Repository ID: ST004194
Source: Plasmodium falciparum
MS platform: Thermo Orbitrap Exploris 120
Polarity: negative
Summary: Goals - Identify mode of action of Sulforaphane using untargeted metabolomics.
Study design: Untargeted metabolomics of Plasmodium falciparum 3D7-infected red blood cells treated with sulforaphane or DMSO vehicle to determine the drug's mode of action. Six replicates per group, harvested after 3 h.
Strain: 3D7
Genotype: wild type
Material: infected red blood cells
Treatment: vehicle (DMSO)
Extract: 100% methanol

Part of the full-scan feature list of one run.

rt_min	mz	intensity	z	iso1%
17.86	623.333	2.8e5	1	29
17.86	703.432	2.8e5	1	38
17.86	490.306	1.8e5	-	-
17.86	90.010	1.7e5	-	-
17.86	543.142	1.4e5	-	-
17.86	439.140	1.1e5	-	-
17.86	306.076	1.0e5	-	-
17.86	589.327	1.0e5	-	-
17.86	563.312	9.6e4	-	-
17.86	837.510	9.6e4	-	-
17.86	328.155	8.9e4	-	-
17.86	225.150	8.5e4	-	-
17.86	167.837	8.3e4	-	-
17.86	225.167	7.3e4	-	-
17.88	336.898	4.3e5	1	23
17.88	479.181	3.3e5	-	-
17.88	786.530	3.1e5	-	-
17.88	810.529	3.0e5	1	60
17.88	171.139	2.9e5	-	-
17.88	277.145	2.4e5	-	-
17.88	176.936	2.2e5	-	-
17.88	224.166	1.6e5	-	-
17.88	627.283	1.6e5	-	-
17.88	529.127	1.6e5	-	-
17.88	864.569	1.4e5	-	-
17.88	396.865	1.3e5	-	-
17.88	836.544	1.2e5	-	-
17.88	335.902	1.2e5	-	-
17.88	244.985	1.1e5	-	-
17.88	209.155	1.1e5	-	-
17.88	330.050	9.7e4	-	-
17.88	835.534	9.6e4	-	-
17.88	94.979	8.9e4	-	-
17.88	646.395	8.9e4	1	52
17.88	143.071	8.1e4	-	-
17.88	85.029	8.1e4	-	-
17.88	750.495	7.6e4	-	-
17.88	236.166	6.7e4	-	-
17.88	557.158	6.6e4	-	-
17.88	225.153	6.5e4	-	-
17.89	294.135	1.8e5	-	-
17.89	87.045	1.2e5	-	-
17.89	655.321	1.0e5	-	-
17.89	230.986	9.1e4	-	-
17.89	257.176	8.0e4	-	-
17.89	470.009	7.2e4	-	-
17.89	861.550	6.7e4	-	-
17.91	199.592	1.6e5	-	-
17.91	185.155	1.3e5	-	-
17.91	258.921	1.2e5	-	-
17.91	838.560	1.0e5	-	-
17.91	718.530	8.9e4	-	-
17.91	538.343	8.1e4	-	-
17.91	278.148	7.9e4	-	-
17.91	82.030	7.4e4	-	-
17.91	834.530	7.1e4	-	-
17.91	275.936	6.7e4	-	-
17.92	96.970	5.0e5	-	-
17.92	580.285	4.2e5	1	26
17.92	495.323	4.1e5	1	42
17.92	95.980	3.8e5	-	-
17.92	288.157	3.2e5	-	-
17.92	863.566	2.6e5	-	-
17.92	276.197	1.8e5	-	-
17.92	787.532	1.5e5	-	-
17.92	535.290	1.2e5	-	-
17.92	82.279	1.1e5	-	-
17.92	78.959	1.1e5	-	-
17.92	355.187	1.1e5	-	-
17.92	235.170	9.7e4	-	-
17.92	333.207	9.2e4	-	-
17.92	663.425	7.8e4	-	-
17.92	492.871	6.1e4	-	-
17.94	76.970	6.6e5	-	-
17.94	96.977	2.6e5	-	-
17.94	276.932	1.9e5	-	-
17.94	377.142	1.2e5	-	-
17.94	714.477	9.6e4	-	-
17.94	169.850	9.5e4	-	-
17.94	444.199	9.2e4	-	-
17.94	96.985	8.6e4	-	-
17.94	818.556	8.1e4	-	-
17.94	459.796	6.9e4	-	-
17.95	531.255	3.5e5	1	29
17.95	361.260	2.2e5	-	-
17.95	391.296	1.8e5	-	-
17.95	714.508	9.1e4	-	-
17.95	579.241	8.4e4	-	-
17.95	794.557	7.0e4	-	-
17.97	236.129	2.4e5	-	-
17.97	463.249	1.3e5	-	-
17.97	641.091	9.3e4	-	-
17.97	853.452	8.8e4	-	-
17.97	633.176	8.0e4	-	-
17.98	597.301	2.5e5	1	36
17.98	124.040	1.2e5	-	-
17.98	619.394	1.0e5	-	-
17.98	185.106	9.5e4	-	-
17.98	673.482	8.3e4	-	-
17.98	191.119	7.8e4	-	-
17.98	767.541	6.4e4	-	-
18.00	137.024	1.9e5	-	-
18.00	198.954	1.6e5	-	-
18.00	274.181	1.3e5	-	-
18.00	222.158	9.9e4	-	-
18.00	277.200	6.8e4	-	-
18.01	253.144	1.4e5	-	-
18.01	227.167	1.2e5	-	-
18.01	943.652	1.1e5	-	-
18.01	750.544	1.0e5	-	-
18.01	93.001	1.0e5	-	-
18.01	746.402	6.7e4	-	-
18.03	462.246	3.9e5	-	-
18.03	277.173	2.5e5	-	-
18.03	699.478	1.1e5	-	-
18.04	159.085	1.5e5	-	-
18.04	715.471	1.0e5	-	-
18.04	701.512	9.4e4	-	-
18.04	285.271	9.2e4	-	-
18.06	632.173	2.7e5	1	53
18.06	267.109	2.2e5	-	-
18.06	215.838	1.5e5	-	-
18.06	275.169	1.4e5	-	-
18.06	439.329	1.1e5	-	-
18.06	81.281	9.8e4	-	-
18.06	290.176	8.0e4	-	-
18.07	775.474	5.5e5	1	44
18.07	292.192	3.1e5	-	-
18.07	246.150	2.1e5	-	-
18.07	91.040	1.8e5	-	-
18.07	502.288	1.4e5	-	-
18.07	473.311	1.2e5	-	-
18.07	187.098	1.1e5	-	-
18.09	221.155	7.0e5	-	-
18.09	718.488	6.6e5	-	-
18.09	138.020	4.9e5	-	-
18.09	257.240	4.5e5	-	-
18.09	230.155	3.9e5	-	-
18.09	168.030	2.6e5	-	-
18.09	692.461	2.1e5	-	-
18.09	373.275	1.6e5	-	-
18.09	759.530	1.2e5	-	-
18.09	312.172	1.1e5	-	-
18.09	93.020	7.6e4	-	-
18.10	255.241	2.5e5	-	-
18.10	760.561	2.0e5	-	-
18.10	285.244	1.6e5	-	-
18.10	341.281	1.4e5	-	-
18.10	715.508	1.2e5	-	-
18.10	235.134	1.0e5	-	-
18.10	241.181	8.7e4	-	-
18.12	761.511	4.8e5	1	37
18.12	293.207	4.5e5	-	-
18.12	227.194	3.6e5	-	-
18.12	291.189	3.2e5	-	-
18.12	253.217	3.0e5	-	-
18.12	555.376	3.0e5	-	-
18.12	397.226	2.7e5	-	-
18.12	255.224	2.6e5	-	-
18.12	584.399	2.3e5	-	-
18.12	227.208	2.1e5	-	-
18.12	382.206	1.8e5	-	-
18.12	207.139	1.6e5	-	-
18.12	106.189	1.6e5	-	-
18.12	441.253	1.3e5	-	-
18.12	79.958	1.3e5	-	-
18.14	271.228	6.3e5	1	18
18.14	277.193	3.4e5	-	-
18.14	307.195	3.0e5	-	-
18.14	570.384	2.5e5	-	-
18.14	367.216	2.4e5	-	-
18.14	291.164	2.2e5	-	-
18.14	321.211	2.0e5	-	-
18.14	709.371	1.9e5	-	-
18.14	729.555	1.9e5	-	-
18.14	81.281	1.3e5	-	-
18.14	405.264	1.3e5	-	-
18.14	267.233	1.2e5	-	-
18.14	315.254	1.1e5	-	-
18.15	269.249	6.5e5	-	-
18.15	269.212	6.4e5	-	-
18.15	496.307	4.3e5	1	29
18.15	257.035	2.3e5	-	-
18.15	243.197	2.0e5	-	-
18.15	747.540	1.7e5	-	-
18.15	280.236	1.5e5	-	-
18.15	257.212	1.5e5	-	-
18.15	283.228	1.4e5	-	-
18.15	337.205	1.3e5	-	-
18.17	512.345	7.0e5	-	-
18.17	82.727	5.6e5	-	-
18.17	213.186	5.3e5	-	-
18.17	79.957	3.9e5	-	-
18.17	569.392	3.5e5	-	-
18.17	695.508	3.3e5	-	-
18.17	213.161	3.2e5	-	-
18.17	583.407	3.2e5	-	-
18.17	233.155	2.8e5	-	-
18.17	297.153	2.7e5	-	-
18.17	388.286	2.7e5	-	-
18.17	488.272	2.5e5	-	-
18.17	286.177	2.3e5	-	-
18.17	482.329	2.1e5	-	-
18.17	248.973	2.1e5	-	-
18.17	513.831	1.9e5	-	-
18.17	597.423	1.8e5	-	-
18.17	499.204	1.3e5	-	-
18.18	400.253	6.8e5	-	-
18.18	297.243	5.9e5	1	18
18.18	772.571	5.9e5	1	31
18.18	311.169	5.6e5	-	-
18.18	691.458	5.2e5	-	-
18.18	339.185	4.8e5	-	-
18.18	381.203	4.8e5	-	-
18.18	299.259	4.1e5	-	-
18.18	307.143	2.1e5	-	-
18.18	325.184	2.1e5	-	-
18.18	625.419	2.1e5	-	-
18.18	659.396	1.9e5	-	-
18.18	121.041	1.7e5	-	-
18.18	673.410	1.7e5	-	-
18.18	705.473	1.5e5	-	-
18.18	417.265	1.4e5	-	-
18.18	82.839	1.2e5	-	-
18.18	207.150	1.1e5	-	-
18.20	746.537	5.3e5	-	-
18.20	738.514	4.8e5	-	-
18.20	115.940	2.4e5	-	-
18.20	482.831	2.1e5	-	-
18.20	619.394	1.5e5	-	-
18.20	391.296	1.4e5	-	-
18.20	285.182	1.4e5	-	-
18.20	760.514	1.2e5	-	-
18.20	687.420	1.1e5	-	-
18.21	135.945	4.5e5	-	-
18.21	844.558	4.0e5	1	29
18.21	227.194	3.2e5	-	-
18.21	127.897	2.6e5	-	-
18.21	196.984	2.5e5	-	-
18.21	805.537	2.4e5	-	-
18.21	451.830	2.2e5	-	-
18.21	115.076	1.8e5	-	-
18.21	420.226	1.7e5	-	-
18.21	137.941	1.6e5	-	-
18.21	545.400	1.4e5	-	-
18.21	519.374	1.2e5	-	-
18.21	75.501	1.1e5	-	-
18.23	75.390	7.0e5	-	-
18.23	965.666	4.0e5	1	65
18.23	903.666	3.5e5	1	53
18.23	291.189	2.6e5	-	-
18.23	227.168	2.5e5	-	-
18.23	750.544	1.4e5	-	-
18.23	369.251	1.4e5	-	-
18.23	481.332	1.3e5	-	-
18.23	206.155	1.1e5	-	-
18.24	84.173	5.9e5	-	-
18.24	82.279	4.5e5	-	-
18.24	125.899	3.9e5	-	-
18.24	494.335	3.2e5	-	-
18.24	760.552	3.0e5	-	-
18.24	329.288	2.5e5	-	-
18.24	84.285	2.1e5	-	-
18.24	720.503	1.9e5	-	-
18.24	401.256	1.4e5	-	-
18.24	115.933	1.0e5	-	-
18.26	125.900	5.9e5	-	-
18.26	367.224	4.7e5	1	29
18.26	618.391	3.7e5	-	-
18.26	421.226	2.9e5	-	-
18.26	742.539	2.4e5	-	-
18.26	226.158	2.1e5	-	-
18.26	165.041	2.1e5	-	-
18.26	550.309	1.4e5	-	-
18.26	299.202	9.6e4	-	-
18.27	888.585	3.3e5	-	-
18.27	749.490	1.3e5	-	-
18.27	997.735	1.3e5	-	-
18.27	407.265	9.0e4	-	-
18.27	496.327	8.1e4	-	-
18.27	768.555	8.0e4	-	-
18.29	766.540	2.0e5	-	-
18.29	204.872	1.7e5	-	-
18.29	719.491	1.4e5	-	-
18.29	391.297	1.0e5	-	-
18.29	161.046	7.9e4	-	-
18.30	122.025	7.7e4	-	-
18.32	218.828	1.3e5	-	-
18.32	795.559	1.2e5	-	-
18.32	403.661	1.0e5	-	-
18.32	818.555	9.3e4	-	-
18.32	224.878	6.3e4	-	-
18.33	289.796	9.5e4	-	-
18.33	778.576	9.5e4	-	-
18.33	185.576	7.6e4	-	-
18.33	203.074	6.6e4	-	-
18.35	385.731	3.9e5	-	-
18.35	387.729	1.2e5	-	-
18.36	465.663	1.5e5	-	-
18.36	699.479	1.3e5	-	-
18.36	298.796	1.2e5	-	-
18.36	592.347	8.8e4	-	-
18.36	761.480	7.9e4	-	-
18.36	767.543	6.9e4	-	-
18.36	92.022	6.3e4	-	-
18.36	241.156	6.2e4	-	-
18.38	301.767	5.3e5	-	-
18.38	223.798	5.1e5	-	-
18.38	383.732	4.5e5	-	-
18.38	198.865	4.5e5	-	-
18.38	225.796	3.4e5	-	-
18.38	381.734	2.8e5	-	-
18.38	219.864	2.7e5	-	-
18.38	221.862	2.2e5	-	-
18.38	307.761	2.0e5	-	-
18.38	787.532	9.6e4	-	-
18.38	570.267	7.4e4	-	-
18.38	716.474	7.0e4	-	-
18.38	476.662	6.4e4	-	-
18.39	312.731	2.5e5	-	-
18.39	372.734	2.3e5	-	-
18.39	114.938	2.1e5	-	-
18.39	746.516	2.1e5	1	46
18.39	93.020	8.8e4	-	-
18.39	485.627	7.9e4	-	-
18.41	535.290	1.5e5	-	-
18.41	714.477	1.5e5	-	-
18.41	463.665	1.1e5	-	-
18.42	376.730	3.0e5	-	-
18.42	314.729	2.0e5	-	-
18.42	132.868	2.0e5	-	-
18.42	474.628	1.6e5	-	-
18.42	474.664	1.2e5	-	-
18.42	585.204	1.1e5	1	41
18.42	401.664	9.6e4	-	-
18.42	316.726	8.6e4	-	-
18.42	461.666	7.9e4	-	-
18.42	399.666	6.6e4	-	-
18.44	296.763	6.5e5	-	-
18.44	292.767	6.4e5	-	-
18.44	305.763	5.3e5	-	-
18.44	221.800	4.5e5	-	-
18.44	374.732	4.2e5	-	-
18.44	383.698	4.1e5	-	-
18.44	385.696	3.8e5	-	-
18.44	392.698	3.1e5	-	-
18.44	207.830	2.6e5	-	-
18.44	794.556	2.3e5	-	-
18.44	394.696	2.3e5	-	-
18.44	381.700	2.0e5	-	-
18.44	472.630	1.7e5	-	-
18.44	298.761	1.7e5	-	-
18.44	390.700	1.6e5	-	-
18.44	387.694	1.5e5	-	-
18.44	472.665	1.2e5	-	-
18.44	481.631	1.1e5	-	-
18.44	476.626	1.1e5	-	-
18.44	483.629	1.1e5	-	-
18.44	134.865	9.9e4	-	-
18.44	561.563	8.2e4	-	-
18.44	563.561	8.2e4	-	-
18.44	136.863	6.9e4	-	-
18.46	744.556	5.3e5	1	46
18.46	874.674	3.3e5	-	-
18.46	378.728	8.9e4	-	-
18.46	861.671	8.0e4	-	-
18.47	107.934	3.2e5	-	-
18.49	846.587	2.1e5	1	54
18.49	823.591	1.1e5	-	-
18.49	276.799	1.0e5	-	-
18.49	274.801	7.2e4	-	-
18.49	185.868	6.5e4	-	-
18.50	848.658	1.5e5	-	-
18.50	134.866	6.5e4	-	-
18.55	873.671	5.8e5	-	-
18.56	847.655	2.4e5	-	-
18.56	93.034	1.7e5	-	-
18.58	850.610	1.3e5	-	-
18.58	123.045	8.4e4	-	-
18.58	849.661	7.1e4	-	-
18.59	822.587	2.1e5	-	-
18.61	834.587	6.6e4	-	-
18.62	288.156	7.3e4	-	-
18.67	849.606	3.5e5	-	-
18.70	93.020	6.6e4	-	-
18.73	724.486	7.3e4	-	-
18.95	132.992	7.7e4	-	-
18.95	737.997	7.6e4	-	-
18.96	739.004	7.1e4	-	-
18.98	91.030	2.1e5	-	-
18.98	253.086	1.3e5	-	-
18.99	725.494	8.0e4	-	-
19.05	100.946	5.6e5	-	-
19.05	777.454	2.0e5	1	43
19.05	1013.779	8.6e4	1	72
19.10	779.451	8.1e4	1	31
19.13	93.020	6.4e4	-	-
19.22	93.020	7.1e4	-	-
19.27	273.076	6.9e4	-	-
19.31	451.308	6.1e4	-	-
19.37	295.182	6.9e4	-	-
19.39	93.020	8.1e4	-	-
19.46	93.020	7.2e4	-	-
19.63	451.349	6.4e4	-	-
19.72	121.041	6.3e4	-	-
19.75	93.020	7.5e4	-	-
19.78	451.308	6.9e4	-	-
19.84	114.936	5.6e5	-	-
20.06	451.349	7.3e4	-	-
20.20	451.308	6.6e4	-	-
20.29	114.936	5.3e5	-	-
20.39	114.936	5.3e5	-	-
20.44	93.021	6.9e4	-	-
20.50	114.936	4.9e5	-	-
